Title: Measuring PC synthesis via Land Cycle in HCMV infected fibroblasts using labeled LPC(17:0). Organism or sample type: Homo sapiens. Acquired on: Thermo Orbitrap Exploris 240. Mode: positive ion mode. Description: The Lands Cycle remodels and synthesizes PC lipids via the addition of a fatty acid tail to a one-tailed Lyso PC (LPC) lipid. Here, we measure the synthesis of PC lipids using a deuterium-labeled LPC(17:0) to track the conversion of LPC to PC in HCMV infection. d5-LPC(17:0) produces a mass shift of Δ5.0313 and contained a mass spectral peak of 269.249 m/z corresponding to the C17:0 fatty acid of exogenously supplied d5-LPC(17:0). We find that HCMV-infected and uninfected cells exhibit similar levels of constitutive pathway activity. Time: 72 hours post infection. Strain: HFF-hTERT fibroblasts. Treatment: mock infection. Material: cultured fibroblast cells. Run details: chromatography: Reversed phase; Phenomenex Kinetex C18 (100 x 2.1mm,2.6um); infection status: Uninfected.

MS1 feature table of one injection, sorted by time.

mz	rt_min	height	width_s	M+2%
811.755	11.27	2.1e5	8	18
812.683	11.27	1.6e5	8	-
778.743	11.27	7.7e4	4	-
816.709	11.27	7.4e4	7	-
699.605	11.27	4.7e4	6	-
885.673	11.29	3.1e5	4	22
811.679	11.30	2.2e5	8	-
950.794	11.30	2.1e5	4	-
768.708	11.30	1.8e5	6	18
863.691	11.30	1.8e5	5	22
922.765	11.30	1.5e5	4	-
852.802	11.30	1.4e5	6	35
907.728	11.30	9.3e4	4	-
901.647	11.30	4.3e4	4	-
869.743	11.31	5.0e4	28	-
527.319	11.31	4.8e4	38	-
1425.392	11.33	2.2e5	5	86
1424.391	11.34	1.5e5	5	-
856.739	11.36	1.6e5	11	-
861.695	11.36	5.8e4	9	-
799.755	11.39	1.8e5	4	16
883.848	11.39	1.8e5	4	-
940.831	11.39	1.7e5	16	-
865.806	11.39	8.9e4	5	-
805.714	11.39	3.9e4	4	-
837.695	11.40	2.4e5	9	-
837.770	11.40	2.3e5	9	-
799.679	11.40	2.0e5	5	-
921.864	11.40	1.6e5	9	23
874.786	11.40	9.6e4	9	-
842.726	11.40	7.2e4	11	-
694.650	11.40	4.7e4	5	-
804.710	11.40	4.6e4	8	-
461.309	11.40	3.9e4	42	-
1176.328	11.40	3.9e4	4	-
725.366	11.41	3.9e4	34	-
836.770	11.42	6.0e4	5	-
844.739	11.44	3.6e5	14	-
928.832	11.44	2.9e5	17	-
849.694	11.44	1.2e5	14	-
934.868	11.44	5.1e4	17	-
687.605	11.44	4.8e4	3	-
875.710	11.45	2.3e5	14	-
839.703	11.45	5.0e4	12	-
678.364	11.45	4.0e4	10	-
912.801	11.46	6.5e4	13	-
830.726	11.48	1.1e5	7	-
841.668	11.48	5.4e4	9	-
825.770	11.49	3.7e5	8	-
827.777	11.49	6.1e4	7	-
532.363	11.49	4.5e4	43	-
825.694	11.50	4.4e5	8	24
708.665	11.50	5.1e4	4	-
596.358	11.50	4.3e4	9	-
445.120	11.50	4.2e4	26	-
862.786	11.51	1.6e5	7	-
887.786	11.51	5.8e4	6	-
938.817	11.52	4.2e5	5	-
955.852	11.52	4.0e5	14	-
909.864	11.52	3.1e5	8	22
890.817	11.52	2.9e5	8	-
826.773	11.52	2.5e5	7	-
863.787	11.52	2.1e5	14	-
917.699	11.52	2.1e5	6	29
923.780	11.52	2.0e5	6	26
783.727	11.52	2.0e5	6	-
952.832	11.52	1.8e5	6	-
866.817	11.52	1.8e5	5	39
882.754	11.52	1.3e5	9	-
787.679	11.52	6.6e4	4	-
842.672	11.52	4.1e4	7	-
871.758	11.53	4.7e5	14	-
788.682	11.53	5.8e4	7	-
900.801	11.55	7.5e4	7	-
969.713	11.55	5.8e4	4	-
910.783	11.55	4.4e4	5	-
396.229	11.55	4.0e4	4	-
772.697	11.57	2.4e5	4	16
863.710	11.57	1.7e5	13	-
693.558	11.57	1.0e5	5	-
960.885	11.57	6.4e4	11	-
758.681	11.57	5.1e4	3	-
688.603	11.58	1.9e5	4	-
856.741	11.58	1.2e5	11	-
854.721	11.58	4.2e4	9	-
924.838	11.59	6.8e4	9	-
1499.410	11.60	2.0e5	4	110
1498.410	11.60	1.2e5	5	-
818.725	11.61	8.2e4	7	-
813.770	11.62	2.7e5	5	-
813.695	11.63	2.4e5	5	27
897.863	11.63	1.8e5	7	31
850.786	11.63	1.0e5	4	-
867.684	11.63	7.5e4	9	-
920.770	11.63	6.8e4	7	-
225.196	11.63	6.2e4	48	-
935.879	11.64	3.2e5	10	28
888.802	11.64	2.3e5	9	-
864.791	11.64	1.3e5	13	-
857.745	11.64	8.8e4	9	-
674.505	11.64	6.7e4	25	-
883.847	11.64	6.3e4	6	-
1004.865	11.64	4.8e4	8	-
573.491	11.64	3.9e4	14	-
643.544	11.65	7.4e4	5	-
748.697	11.67	1.3e5	7	-
722.681	11.67	7.6e4	5	-
664.603	11.68	1.5e5	5	-
669.558	11.68	1.3e5	5	-
908.258	11.69	4.9e4	24	-
551.356	11.70	4.5e4	20	-
412.189	11.70	4.3e4	23	-
844.741	11.71	1.8e5	8	-
642.343	11.71	4.2e4	35	-
447.156	11.71	4.0e4	25	-
876.803	11.72	2.0e5	6	-
909.774	11.72	1.1e5	6	-
992.864	11.72	7.6e4	9	-
371.316	11.72	6.5e4	54	-
895.703	11.72	4.9e4	10	-
503.413	11.72	4.2e4	19	-
415.211	11.72	4.1e4	18	-
893.699	11.73	1.6e5	9	-
660.489	11.73	1.1e5	16	-
855.684	11.73	9.6e4	6	-
926.815	11.73	6.9e4	5	-
907.699	11.73	5.3e4	3	-
573.440	11.73	4.9e4	14	-
439.462	11.73	4.0e4	4	-
678.364	11.73	4.0e4	9	-
889.802	11.74	2.9e5	9	-
973.895	11.74	2.2e5	6	21
801.694	11.74	1.5e5	4	-
908.770	11.74	1.1e5	6	-
470.368	11.74	5.1e4	25	-
720.410	11.74	4.0e4	41	-
880.833	11.75	4.0e5	4	37
889.726	11.75	2.3e5	8	-
447.347	11.75	5.8e4	23	-
258.270	11.75	5.6e4	26	-
428.176	11.75	4.9e4	71	-
381.298	11.75	4.7e4	15	-
506.347	11.75	3.9e4	6	-
914.817	11.76	3.6e5	6	-
878.805	11.76	2.4e5	14	-
921.860	11.76	1.9e5	8	-
894.703	11.76	1.4e5	8	-
838.783	11.76	1.1e5	6	-
948.883	11.76	7.7e4	25	-
993.868	11.76	7.0e4	9	-
963.902	11.76	6.3e4	7	-
698.681	11.76	5.4e4	6	-
228.232	11.76	5.1e4	67	-
945.712	11.76	4.7e4	7	-
913.803	11.76	4.5e4	23	-
530.422	11.76	4.1e4	7	-
619.542	11.78	2.5e5	4	-
462.146	11.78	7.0e4	23	-
718.532	11.78	4.7e4	61	-
719.574	11.79	4.4e5	4	15
756.666	11.79	9.8e4	4	-
429.146	11.79	6.2e4	35	-
784.697	11.80	1.2e5	4	-
538.163	11.80	6.9e4	23	-
735.548	11.80	6.5e4	4	-
900.836	11.80	5.2e4	8	-
276.196	11.80	4.3e4	5	-
949.895	11.81	4.7e5	11	30
902.818	11.81	2.5e5	11	-
736.551	11.81	5.6e4	5	-
447.156	11.81	4.3e4	9	-
702.400	11.81	4.0e4	5	-
911.879	11.82	3.8e5	6	24
897.863	11.82	7.2e4	6	-
964.739	11.82	4.7e4	18	-
461.309	11.82	4.3e4	17	-
312.326	11.82	4.3e4	5	-
832.741	11.83	1.9e5	4	-
940.833	11.84	3.6e5	10	-
870.756	11.84	2.6e5	11	-
919.715	11.84	2.0e5	8	-
893.837	11.84	1.9e5	6	-
864.801	11.84	1.4e5	8	-
881.699	11.84	9.1e4	9	-
971.729	11.84	6.9e4	5	-
490.316	11.84	4.1e4	6	-
882.703	11.85	8.2e4	8	-
933.714	11.85	5.2e4	9	-
948.837	11.85	4.5e4	6	-
661.532	11.86	6.7e4	5	-
843.684	11.86	6.2e4	6	-
574.316	11.86	4.4e4	43	-
640.603	11.87	3.8e5	5	-
1572.428	11.87	1.1e5	4	-
710.681	11.87	8.0e4	5	-
507.365	11.87	5.0e4	47	-
223.064	11.87	4.9e4	11	-
399.366	11.87	4.7e4	25	-
965.743	11.87	4.2e4	13	-
926.853	11.88	1.7e5	8	-
